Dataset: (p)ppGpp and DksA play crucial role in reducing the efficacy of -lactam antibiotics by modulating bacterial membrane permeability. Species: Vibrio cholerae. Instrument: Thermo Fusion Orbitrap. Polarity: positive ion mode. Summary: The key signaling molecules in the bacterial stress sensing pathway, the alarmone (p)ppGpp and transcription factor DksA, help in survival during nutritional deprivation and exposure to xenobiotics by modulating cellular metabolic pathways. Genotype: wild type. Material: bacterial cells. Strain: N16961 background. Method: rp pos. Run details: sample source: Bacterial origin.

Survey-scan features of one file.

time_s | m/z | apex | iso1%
624 | 533.3662 | 4.7e4 | -
624 | 621.4185 | 4.3e4 | -
624 | 577.3925 | 4.2e4 | -
624 | 444.4049 | 3.9e4 | -
624 | 396.3321 | 3.9e4 | -
624 | 325.1774 | 3.5e4 | -
624 | 273.2213 | 3.0e4 | -
624 | 215.1431 | 1.9e4 | -
624 | 279.1929 | 1.8e4 | -
624 | 466.3191 | 1.8e4 | -
624 | 307.2268 | 1.7e4 | -
624 | 511.3843 | 1.6e4 | -
626 | 660.4891 | 4.7e4 | -
626 | 616.4632 | 4.5e4 | 34
626 | 473.8180 | 3.9e4 | -
626 | 451.8049 | 3.9e4 | -
626 | 704.5137 | 3.6e4 | -
626 | 277.2165 | 3.3e4 | -
626 | 665.4450 | 3.2e4 | -
626 | 407.7786 | 3.0e4 | -
626 | 463.8413 | 2.9e4 | 66
626 | 495.8312 | 2.8e4 | -
626 | 395.2407 | 2.8e4 | -
626 | 748.5418 | 2.6e4 | -
626 | 449.3271 | 2.4e4 | -
626 | 652.4549 | 2.3e4 | -
626 | 427.3141 | 2.0e4 | -
626 | 305.2453 | 1.9e4 | -
626 | 432.2695 | 1.8e4 | -
626 | 461.3633 | 1.5e4 | -
626 | 174.1278 | 1.4e4 | -
626 | 766.1936 | 1.4e4 | -
626 | 90.9768 | 1.3e4 | -
626 | 153.0911 | 1.2e4 | -
627 | 253.2154 | 4.4e4 | -
627 | 223.0966 | 3.9e4 | -
627 | 625.3349 | 2.8e4 | -
627 | 612.5927 | 2.7e4 | 56
627 | 726.4683 | 2.6e4 | -
627 | 299.1980 | 2.2e4 | -
